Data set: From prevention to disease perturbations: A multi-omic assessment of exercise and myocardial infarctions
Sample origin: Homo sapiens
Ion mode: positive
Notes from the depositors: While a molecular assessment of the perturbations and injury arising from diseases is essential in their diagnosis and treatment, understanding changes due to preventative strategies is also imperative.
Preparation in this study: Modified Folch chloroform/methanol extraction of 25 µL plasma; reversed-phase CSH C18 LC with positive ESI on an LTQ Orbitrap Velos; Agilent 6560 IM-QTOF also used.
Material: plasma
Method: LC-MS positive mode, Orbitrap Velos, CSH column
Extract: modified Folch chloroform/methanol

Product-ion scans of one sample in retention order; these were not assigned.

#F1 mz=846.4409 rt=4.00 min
{"peakList": {"415.3005": 46, "430.8664": 29, "437.2666": 27, "438.2816": 100, "454.2876": 42, "536.1017": 36, "686.2742": 26, "730.2336": 29, "761.2268": 48, "762.4965": 27, "773.1018": 27, "786.1909": 40, "789.3666": 23, "810.3229": 36, "819.2101": 23, "825.7591": 27, "828.2599": 61, "829.3943": 58}}

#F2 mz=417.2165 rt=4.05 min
{"peakList": {"91.0867": 4, "119.0941": 100, "120.0584": 64, "127.0052": 7, "128.0121": 3, "133.0604": 5, "134.1215": 3, "248.0673": 3, "277.0799": 3, "278.1477": 5, "295.1214": 10, "296.0973": 17}}

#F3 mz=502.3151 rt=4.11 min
{"peakList": {"264.2998": 4, "280.2836": 2, "295.1112": 6, "397.1293": 3, "400.3036": 3, "414.2404": 3, "415.1887": 100, "467.3607": 2, "484.4829": 2, "485.3156": 10, "493.8838": 5}}

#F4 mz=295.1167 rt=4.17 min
{"peakList": {"97.0319": 16, "109.1000": 2, "127.0193": 15, "133.0294": 100, "145.0241": 11, "151.0400": 24, "229.0413": 5, "247.2139": 4, "259.2535": 3, "277.1040": 97}}

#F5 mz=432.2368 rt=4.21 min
{"peakList": {"396.2690": 31, "413.2991": 2, "414.3279": 27, "415.1528": 100}}

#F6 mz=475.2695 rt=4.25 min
{"peakList": {"206.9211": 7, "295.0358": 10, "303.1156": 22, "307.1925": 8, "357.2131": 8, "359.1635": 8, "389.9866": 7, "396.4221": 7, "399.2639": 21, "415.2672": 100, "416.3343": 70, "417.2689": 10, "427.1415": 10, "429.3096": 7, "431.2195": 7, "437.2418": 11, "439.0244": 15, "456.9050": 53}}

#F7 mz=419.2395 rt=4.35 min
{"peakList": {"85.1042": 11, "119.1150": 34, "120.1421": 43, "121.0419": 17, "127.1575": 23, "149.0680": 7, "197.0873": 7, "275.1393": 28, "293.1957": 7, "358.1391": 7, "359.2562": 21, "361.1212": 10, "362.0912": 7, "383.3518": 13, "387.2299": 8, "400.4379": 20, "401.2999": 100, "402.3224": 13}}

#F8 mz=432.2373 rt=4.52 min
{"peakList": {"210.9714": 4, "320.7901": 24, "322.9225": 11, "332.2935": 3, "356.9231": 3, "368.4288": 3, "372.2791": 9, "374.1473": 6, "378.3390": 5, "387.2010": 10, "388.1466": 3, "389.8037": 5, "391.0416": 4, "394.7854": 4, "396.2061": 89, "413.4684": 16, "414.2884": 79, "415.1888": 100}}

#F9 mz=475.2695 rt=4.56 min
{"peakList": {"119.0989": 14, "341.1285": 28, "377.0891": 15, "389.8779": 9, "398.9462": 16, "401.2436": 12, "415.2889": 79, "416.3095": 55, "417.3666": 15, "429.2901": 60, "430.2976": 24, "431.2933": 10, "434.4770": 11, "439.1726": 28, "456.3225": 40, "457.2780": 100, "458.1939": 15, "460.2619": 9}}

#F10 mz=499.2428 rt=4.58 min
{"peakList": {"353.0430": 8, "365.1272": 35, "377.3354": 10, "383.0216": 7, "403.2237": 8, "409.2076": 19, "413.8480": 14, "435.6684": 9, "437.6825": 7, "439.2870": 46, "440.2347": 17, "441.1093": 30, "452.5443": 10, "454.7800": 9, "463.0585": 14, "467.1750": 11, "481.1230": 100, "482.3367": 34}}

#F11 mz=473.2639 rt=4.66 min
{"peakList": {"249.1128": 8, "329.2501": 22, "338.9662": 11, "345.2724": 7, "353.3665": 7, "374.9678": 7, "377.3664": 10, "413.0435": 29, "413.9571": 10, "415.1169": 25, "417.2038": 8, "419.5067": 11, "435.4667": 11, "437.3963": 43, "454.4045": 17, "455.2740": 100, "456.4290": 10, "464.7075": 12}}

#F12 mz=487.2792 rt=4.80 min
{"peakList": {"293.3338": 8, "357.1343": 10, "371.0942": 7, "375.2270": 12, "383.1561": 11, "390.1485": 6, "402.0385": 13, "427.1461": 26, "429.2818": 17, "442.2288": 21, "443.2542": 19, "451.0650": 16, "459.1815": 6, "469.1655": 100, "470.2077": 10, "474.7204": 6, "478.5388": 11, "485.7291": 5}}

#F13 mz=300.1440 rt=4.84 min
{"peakList": {"187.0800": 5, "199.1541": 6, "226.2606": 3, "239.9982": 18, "241.2914": 4, "242.1139": 8, "244.0819": 100, "252.0240": 2, "258.7220": 14, "262.1646": 3, "263.9706": 6, "270.2612": 4, "271.2841": 5, "276.9133": 5, "282.2503": 78, "283.2770": 23, "284.0729": 2}}

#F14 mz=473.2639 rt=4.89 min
{"peakList": {"281.1165": 6, "301.2122": 11, "329.1871": 12, "331.3639": 8, "357.1379": 10, "371.1978": 7, "375.0597": 6, "388.0749": 10, "411.3171": 8, "412.9958": 23, "414.3753": 12, "415.2353": 32, "417.3235": 8, "436.1449": 6, "437.2772": 31, "454.1789": 6, "455.2681": 100, "456.1854": 19}}

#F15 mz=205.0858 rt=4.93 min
{"peakList": {"111.9463": 9, "161.0966": 16, "162.0996": 47, "163.1020": 16, "164.9214": 12, "205.0863": 100}}

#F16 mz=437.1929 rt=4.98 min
{"peakList": {"210.1910": 15, "227.2320": 7, "228.2087": 5, "303.1682": 16, "322.8997": 4, "339.0906": 4, "352.0222": 7, "377.0090": 25, "378.4022": 5, "379.1321": 6, "395.0989": 4, "396.2802": 7, "401.4464": 5, "402.2944": 33, "414.3081": 6, "418.3967": 10, "419.3336": 100, "420.3701": 44}}

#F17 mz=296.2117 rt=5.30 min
{"peakList": {"128.0907": 2, "180.1484": 3, "183.0898": 3, "210.9056": 2, "222.1744": 15, "223.1449": 37, "226.1302": 2, "236.0513": 3, "254.2964": 2, "255.0607": 3, "260.0878": 4, "261.1163": 3, "264.1758": 9, "277.2828": 5, "278.1658": 55, "279.1514": 100}}

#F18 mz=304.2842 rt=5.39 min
{"peakList": {"71.0839": 2, "74.0813": 8, "85.1087": 3, "86.1047": 4, "118.0717": 3, "122.0676": 100, "256.3224": 13, "286.2752": 11, "287.1982": 16, "304.2865": 8}}

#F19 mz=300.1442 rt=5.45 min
{"peakList": {"73.9876": 11, "118.0375": 12, "142.9698": 11, "145.0773": 12, "207.2281": 6, "228.0175": 10, "239.2282": 17, "240.0487": 24, "254.1428": 13, "258.1379": 8, "259.0421": 10, "262.2283": 8, "271.2887": 19, "272.0610": 14, "277.1226": 16, "281.2263": 23, "282.1483": 100, "283.1496": 59}}

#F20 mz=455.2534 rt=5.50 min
{"peakList": {"181.8752": 29, "184.0745": 39, "186.0569": 46, "211.1157": 26, "342.9247": 25, "395.1237": 28, "437.3423": 100}}

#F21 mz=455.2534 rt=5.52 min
{"peakList": {"321.2580": 8, "325.1424": 8, "339.2229": 11, "343.3576": 8, "356.2273": 9, "370.9502": 9, "381.2274": 9, "395.1087": 78, "396.9987": 42, "409.3936": 22, "410.8557": 17, "412.9227": 13, "414.2689": 18, "419.3601": 21, "420.2204": 8, "436.4069": 34, "437.3022": 100, "438.2878": 21}}

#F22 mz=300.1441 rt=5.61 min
{"peakList": {"132.1194": 74, "140.0291": 6, "187.0161": 7, "189.1321": 7, "198.1982": 8, "199.0605": 17, "200.2158": 7, "201.2332": 7, "226.1414": 9, "240.1305": 23, "244.2064": 17, "256.2071": 7, "258.1484": 14, "259.0742": 25, "264.1008": 7, "272.2896": 15, "282.2359": 100, "283.1833": 37}}

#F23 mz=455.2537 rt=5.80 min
{"peakList": {"146.9798": 37, "150.0468": 32, "154.8360": 31, "165.0665": 28, "186.0571": 53, "212.9039": 31, "272.0590": 31, "293.1351": 31, "365.7536": 31, "397.0894": 32, "437.3412": 100}}

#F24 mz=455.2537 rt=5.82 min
{"peakList": {"228.2174": 16, "297.2639": 5, "325.2507": 6, "339.3069": 6, "371.0956": 8, "373.2722": 6, "379.3305": 5, "395.1870": 48, "396.3300": 11, "397.0584": 22, "397.9057": 6, "411.1168": 8, "413.1101": 9, "414.0681": 8, "419.3994": 29, "421.9265": 5, "437.3252": 100, "438.2818": 14}}

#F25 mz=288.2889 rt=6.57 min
{"peakList": {"88.1163": 10, "102.1162": 6, "106.1289": 67, "165.1312": 4, "172.9095": 3, "177.1620": 4, "192.0224": 5, "203.2058": 6, "227.2878": 21, "230.2770": 4, "231.1918": 7, "232.2523": 4, "240.2696": 13, "260.3275": 4, "265.8026": 7, "270.2273": 100, "271.2456": 7, "278.8458": 5}}

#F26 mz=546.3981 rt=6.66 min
{"peakList": {"104.1066": 40, "105.1099": 10, "124.9995": 3, "133.0856": 5, "165.0910": 2, "184.0731": 100, "185.0766": 29, "186.0774": 10, "247.2051": 3, "291.2309": 4, "527.3320": 11, "528.3347": 5}}

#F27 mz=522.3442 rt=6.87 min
{"peakList": {"104.1066": 41, "105.1099": 11, "167.9795": 5, "184.0731": 100, "185.0766": 36, "186.0775": 21, "457.4030": 6, "458.4067": 4, "461.2032": 17, "467.3855": 3, "468.3909": 2, "485.3964": 3, "486.4029": 2, "503.3316": 5, "503.4103": 2, "504.3353": 9, "522.3448": 21}}

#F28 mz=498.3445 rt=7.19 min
{"peakList": {"184.0488": 95, "185.0386": 38, "186.0289": 16, "478.4354": 4, "479.3355": 100, "480.3035": 57, "481.0776": 2}}

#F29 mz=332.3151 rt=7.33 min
{"peakList": {"74.0454": 3, "118.0851": 1, "122.0391": 21, "270.2373": 19, "284.2746": 61, "284.8841": 3, "296.3345": 3, "314.3018": 38, "315.1499": 2, "332.3184": 100}}

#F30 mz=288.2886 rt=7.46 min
{"peakList": {"69.8928": 21, "71.0674": 9, "88.0674": 100, "270.3013": 39, "271.0405": 5}}

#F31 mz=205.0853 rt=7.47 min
{"peakList": {"194.1643": 100}}

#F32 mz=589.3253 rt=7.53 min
{"peakList": {"307.1652": 4, "309.2485": 3, "335.0962": 2, "397.3060": 4, "411.1844": 5, "417.5092": 4, "479.5092": 3, "488.2576": 2, "518.1025": 4, "531.2182": 100, "536.8968": 3, "543.4161": 3, "553.2628": 7, "570.4011": 10, "571.4221": 56, "572.4398": 3, "580.4305": 3, "581.1558": 2}}

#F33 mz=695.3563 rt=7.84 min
{"peakList": {"184.0253": 100, "185.0688": 5, "307.2535": 7, "506.5322": 8, "532.4033": 5, "533.2886": 7, "542.3548": 9, "555.1997": 7, "597.3024": 7, "610.1910": 9, "635.3730": 12, "636.3659": 9, "637.3287": 10, "639.2300": 66, "659.1774": 10, "676.4068": 11, "677.4439": 35, "678.4894": 23}}

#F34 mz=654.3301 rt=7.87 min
{"peakList": {"112.9188": 6, "151.0409": 5, "159.9726": 6, "168.0812": 6, "184.0731": 100, "232.7857": 6, "273.3046": 6, "344.8210": 6, "371.9822": 7, "447.9652": 6, "463.2198": 24, "479.8521": 7, "489.5683": 6, "524.2654": 12, "581.2374": 10, "597.4990": 7, "643.8066": 6}}

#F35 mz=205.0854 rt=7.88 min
{"peakList": {"141.0926": 100}}

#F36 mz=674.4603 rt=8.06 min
{"peakList": {"104.1064": 9, "168.7960": 4, "184.0733": 49, "267.1234": 10, "323.1852": 10, "393.1533": 6, "394.1559": 7, "418.2845": 5, "445.2646": 11, "455.5378": 4, "490.3625": 6, "491.3650": 13, "525.3003": 4, "580.7971": 5, "581.0040": 4, "615.3553": 13, "671.3759": 60, "672.3802": 100}}

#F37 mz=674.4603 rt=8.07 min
{"peakList": {"379.2532": 2, "489.2373": 5, "527.2383": 10, "545.2031": 94, "583.2980": 19, "599.9085": 5, "601.2384": 100, "614.3007": 4, "615.3884": 4, "639.3790": 28, "655.3199": 3, "657.2308": 72, "671.3682": 5, "672.3152": 3}}

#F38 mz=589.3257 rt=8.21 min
{"peakList": {"309.1509": 17, "317.0771": 5, "335.1785": 6, "337.1875": 4, "339.2980": 8, "370.2243": 5, "485.2554": 4, "504.3152": 36, "528.1360": 5, "529.2431": 8, "530.3658": 8, "531.3320": 19, "535.3326": 4, "552.3749": 7, "553.3778": 23, "570.3045": 20, "571.3923": 100, "572.3998": 16}}

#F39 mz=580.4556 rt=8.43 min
{"peakList": {"221.0583": 3, "265.1205": 6, "321.1682": 100, "321.7919": 3, "398.2123": 37, "403.3175": 3, "407.3282": 2, "421.2656": 4, "543.4349": 6, "544.4219": 2, "561.4243": 22, "562.4532": 13, "571.1186": 5}}

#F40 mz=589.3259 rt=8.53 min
{"peakList": {"184.0482": 6, "291.1401": 8, "309.2125": 7, "311.2334": 7, "317.1823": 5, "349.2716": 5, "401.3863": 4, "405.2708": 5, "490.2809": 6, "513.3188": 5, "529.1812": 13, "530.3359": 27, "531.3168": 22, "544.7738": 8, "553.3456": 19, "570.4047": 27, "571.4330": 100, "572.2225": 8}}

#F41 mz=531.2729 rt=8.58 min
{"peakList": {"119.0552": 41, "133.0318": 39, "199.1395": 5, "217.1779": 5, "235.1255": 65, "237.1238": 9, "243.0873": 36, "247.1689": 6, "261.1087": 14, "279.0987": 18, "307.0910": 67, "397.1639": 51, "411.1593": 100, "471.2955": 40, "472.3518": 15, "495.4283": 13, "512.5722": 7, "513.4756": 25}}

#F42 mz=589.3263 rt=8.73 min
{"peakList": {"97.1007": 20, "100.8703": 18, "142.1134": 16, "309.2036": 100, "317.2086": 30, "319.2244": 21, "331.4098": 14, "335.2203": 24, "482.8782": 15, "489.2844": 42}}

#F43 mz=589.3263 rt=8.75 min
{"peakList": {"309.2359": 14, "319.0568": 4, "415.9821": 6, "431.5001": 4, "475.4207": 4, "489.3713": 10, "501.5159": 4, "507.2637": 4, "528.2883": 6, "529.2348": 23, "530.5712": 11, "531.4631": 12, "545.3591": 10, "552.7817": 6, "553.5402": 14, "570.4748": 22, "571.5367": 100, "572.5536": 6}}

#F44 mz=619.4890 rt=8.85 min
{"peakList": {"337.2782": 3, "339.2173": 100, "601.3974": 3}}

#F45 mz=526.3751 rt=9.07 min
{"peakList": {"184.0536": 25, "185.0416": 7, "507.3571": 100, "508.3429": 20}}

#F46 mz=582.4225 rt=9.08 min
{"peakList": {"97.1008": 2, "104.1066": 21, "133.0856": 4, "171.1019": 3, "228.0882": 3, "260.0296": 3, "265.1428": 17, "266.1468": 15, "283.2630": 100, "294.9784": 3, "298.0145": 4, "321.2055": 42, "322.2091": 53, "323.2121": 5, "413.6739": 2, "443.2451": 3, "523.3182": 5, "526.2623": 11}}

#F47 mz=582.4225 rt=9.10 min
{"peakList": {"265.1707": 4, "266.1218": 2, "283.2590": 6, "321.2562": 10, "322.2469": 11, "397.2961": 3, "524.3636": 100, "526.2197": 2, "545.4579": 2, "552.0009": 2, "563.5299": 12, "564.4395": 8, "565.4263": 23}}

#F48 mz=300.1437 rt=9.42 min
{"peakList": {"97.8992": 3, "155.0381": 4, "160.0855": 3, "168.0702": 2, "170.1770": 4, "212.1324": 13, "218.8621": 6, "230.0173": 4, "240.1657": 9, "241.0807": 7, "244.1635": 4, "258.0055": 2, "264.3247": 10, "271.3044": 2, "272.2770": 82, "281.3188": 6, "282.2559": 100, "283.3035": 23}}

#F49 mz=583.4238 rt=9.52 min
{"peakList": {"119.0850": 10, "222.1199": 10, "237.1493": 10, "238.1526": 14, "265.1427": 75, "266.1465": 100, "267.1490": 66, "283.2606": 10, "284.2672": 10, "305.2951": 8, "315.1768": 8, "321.2060": 16, "322.2090": 27, "323.2113": 19, "343.1960": 9, "400.2563": 11, "480.2535": 7, "526.3976": 24}}

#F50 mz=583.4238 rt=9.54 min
{"peakList": {"215.1023": 18, "237.1335": 12, "265.2315": 30, "266.1682": 38, "267.1427": 28, "284.2324": 11, "321.2132": 20, "322.2613": 18, "323.2125": 21, "400.2098": 13, "523.1281": 34, "525.4681": 94, "526.3555": 28, "527.3318": 15, "546.4088": 12, "564.5009": 40, "565.4226": 100, "566.4958": 34}}

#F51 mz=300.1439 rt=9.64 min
{"peakList": {"158.1416": 2, "168.1543": 4, "199.0657": 9, "206.1688": 3, "217.9930": 3, "221.1433": 4, "239.9779": 18, "241.0656": 5, "253.0170": 3, "254.2980": 4, "256.0270": 2, "263.3297": 6, "264.2737": 14, "270.1910": 2, "272.3275": 42, "282.2720": 100, "283.2762": 44, "291.3514": 3}}

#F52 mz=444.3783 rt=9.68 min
{"peakList": {"114.0361": 9, "185.1919": 100, "262.1651": 8, "271.2117": 12, "296.1130": 19, "304.1890": 16, "324.3894": 90, "325.3929": 46, "354.3024": 14, "362.9998": 13, "384.1054": 21, "386.2931": 17, "409.2733": 10, "415.4594": 8, "416.2860": 38, "425.6789": 28, "426.3312": 68, "427.2650": 40}}

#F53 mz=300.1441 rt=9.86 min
{"peakList": {"148.1821": 4, "151.0490": 2, "172.1793": 2, "180.0675": 3, "199.0909": 2, "200.0761": 5, "245.2478": 2, "254.2386": 9, "255.1959": 2, "258.0426": 9, "259.0098": 6, "264.3234": 5, "271.2200": 3, "282.2165": 100}}

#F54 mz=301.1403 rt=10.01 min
{"peakList": {"91.0976": 13, "173.2053": 16, "185.0175": 15, "203.2590": 12, "240.0803": 60, "241.0205": 44, "243.1273": 14, "245.1352": 34, "249.0899": 12, "255.1326": 22, "256.8885": 20, "258.8739": 20, "271.1429": 15, "272.2049": 69, "273.3146": 37, "282.2783": 100, "283.2250": 54, "283.9023": 16}}

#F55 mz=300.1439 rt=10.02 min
{"peakList": {"93.1103": 7, "116.1434": 5, "156.1650": 5, "163.1837": 10, "168.1850": 9, "174.9364": 7, "187.1852": 13, "238.1107": 10, "240.0582": 22, "243.2003": 8, "255.0553": 18, "258.1942": 5, "259.0358": 15, "261.9808": 8, "271.2874": 14, "281.0921": 21, "282.3282": 100, "283.1887": 55}}

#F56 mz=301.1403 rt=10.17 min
{"peakList": {"111.1530": 2, "170.9141": 3, "177.1515": 5, "203.2119": 3, "205.2521": 3, "240.2103": 12, "241.1291": 7, "245.1576": 23, "255.2233": 4, "259.9167": 3, "265.0127": 4, "269.3148": 3, "272.2800": 23, "273.1986": 8, "282.2392": 20, "283.2873": 29, "284.2354": 6, "301.1436": 100}}

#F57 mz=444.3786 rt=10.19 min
{"peakList": {"157.1104": 6, "185.1881": 100, "271.3068": 15, "311.3105": 9, "317.3287": 6, "324.3802": 21, "325.3624": 12, "342.2232": 6, "346.1083": 6, "359.1799": 9, "384.1361": 6, "386.0195": 8, "387.0382": 5, "425.2415": 14, "426.2823": 28, "427.3358": 15, "435.5320": 6, "444.3819": 51}}

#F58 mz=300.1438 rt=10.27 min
{"peakList": {"146.1165": 19, "165.0999": 53, "167.9495": 40, "179.1580": 53, "182.1554": 16, "200.0590": 49, "219.9843": 21, "236.1905": 32, "240.0919": 42, "241.1848": 36, "245.0122": 31, "254.2653": 59, "257.1234": 36, "264.8569": 16, "268.3377": 24, "280.9182": 48, "283.3222": 100, "285.0719": 27}}

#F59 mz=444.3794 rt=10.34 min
{"peakList": {"185.1534": 100}}

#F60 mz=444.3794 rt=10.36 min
{"peakList": {"185.1224": 100, "311.1688": 2, "425.4852": 3, "426.3187": 7, "427.2769": 3}}

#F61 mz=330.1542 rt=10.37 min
{"peakList": {"120.1016": 1, "129.0909": 1, "145.1042": 7, "186.0579": 13, "227.2566": 1, "258.0975": 1, "298.2737": 6, "312.2903": 2, "312.3254": 1, "330.1550": 100}}

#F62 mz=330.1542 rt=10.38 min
{"peakList": {"186.0573": 2, "268.2965": 2, "271.9680": 2, "298.2583": 100, "311.1188": 2, "312.2947": 13, "313.2507": 4}}

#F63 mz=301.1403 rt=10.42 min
{"peakList": {"145.1290": 8, "185.1169": 8, "214.9914": 13, "227.0038": 7, "230.2879": 6, "240.1328": 14, "241.0679": 22, "242.1324": 10, "245.1464": 29, "255.2684": 17, "259.0570": 21, "264.3064": 7, "265.2040": 13, "269.0954": 7, "272.2818": 26, "282.2397": 100, "283.2475": 78, "284.2426": 14}}

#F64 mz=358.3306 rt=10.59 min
{"peakList": {"87.0442": 14, "272.3249": 30, "298.3238": 100, "340.3665": 3, "358.3287": 54}}

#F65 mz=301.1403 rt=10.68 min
{"peakList": {"189.0892": 2, "227.2836": 2, "240.2039": 3, "241.0084": 6, "245.1331": 11, "255.2763": 5, "268.3262": 100, "272.3062": 6, "283.2378": 8}}

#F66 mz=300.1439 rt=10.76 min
{"peakList": {"140.1547": 5, "176.0520": 5, "199.1530": 17, "200.2102": 4, "214.1874": 5, "222.0551": 7, "232.0866": 5, "240.0603": 12, "240.9290": 6, "241.9562": 9, "254.1237": 12, "258.0953": 7, "265.2128": 7, "268.3166": 100, "272.3065": 27, "280.9720": 6, "282.2058": 51, "283.1504": 38}}

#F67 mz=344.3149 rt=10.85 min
{"peakList": {"106.1165": 1, "134.0271": 26, "284.2879": 48, "286.1072": 1, "288.3374": 3, "299.2282": 1, "303.0516": 1, "309.3065": 1, "312.3081": 2, "326.1869": 11, "327.2569": 10, "344.3116": 100}}

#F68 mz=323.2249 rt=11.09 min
{"peakList": {"111.1248": 5, "135.1718": 5, "137.1192": 8, "166.1857": 5, "169.2054": 9, "185.1313": 8, "195.1499": 4, "235.1629": 7, "247.0370": 8, "263.0841": 32, "263.9374": 4, "265.1252": 28, "267.1323": 6, "277.3076": 15, "287.1617": 26, "295.2695": 11, "305.2104": 100, "306.0919": 16}}

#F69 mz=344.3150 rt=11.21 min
{"peakList": {"74.0605": 10, "88.0858": 2, "116.0309": 5, "134.0033": 100, "284.2589": 94, "312.3127": 2, "326.1994": 18, "327.2676": 8}}

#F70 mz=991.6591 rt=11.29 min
{"peakList": {"477.8535": 18, "579.3768": 18, "801.6897": 19, "906.3964": 93, "907.3588": 21, "909.3659": 44, "915.2999": 35, "928.2405": 43, "931.3358": 100, "932.2763": 33, "933.2165": 67, "934.4891": 43, "955.2808": 19, "971.8810": 19, "973.4666": 88, "974.6392": 32, "976.4805": 31, "991.6488": 52}}

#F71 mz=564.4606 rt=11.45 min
{"peakList": {"270.2558": 100, "271.2522": 7, "321.1807": 20, "479.1245": 3, "505.9718": 2, "545.5201": 5, "546.4327": 44, "547.3370": 29}}

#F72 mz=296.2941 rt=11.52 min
{"peakList": {"100.0493": 53, "236.1958": 1, "278.2703": 5, "279.2245": 1, "296.2980": 100}}

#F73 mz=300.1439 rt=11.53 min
{"peakList": {"113.9912": 15, "131.9984": 9, "199.0898": 10, "210.0485": 10, "212.2020": 8, "216.1604": 16, "240.1080": 71, "241.0135": 11, "244.0312": 12, "254.1409": 52, "256.2614": 8, "264.1723": 37, "265.2481": 7, "268.2440": 9, "281.2673": 25, "282.3377": 100, "283.2183": 70, "286.2186": 8}}

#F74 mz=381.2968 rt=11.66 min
{"peakList": {"125.1501": 7, "157.1107": 5, "173.0622": 5, "209.1379": 6, "211.0126": 7, "247.2834": 5, "265.1374": 7, "280.2597": 9, "293.1977": 9, "295.9904": 7, "304.9576": 7, "321.1251": 19, "323.0458": 33, "325.3211": 7, "337.1792": 15, "345.3910": 30, "363.2555": 100, "364.2290": 13}}
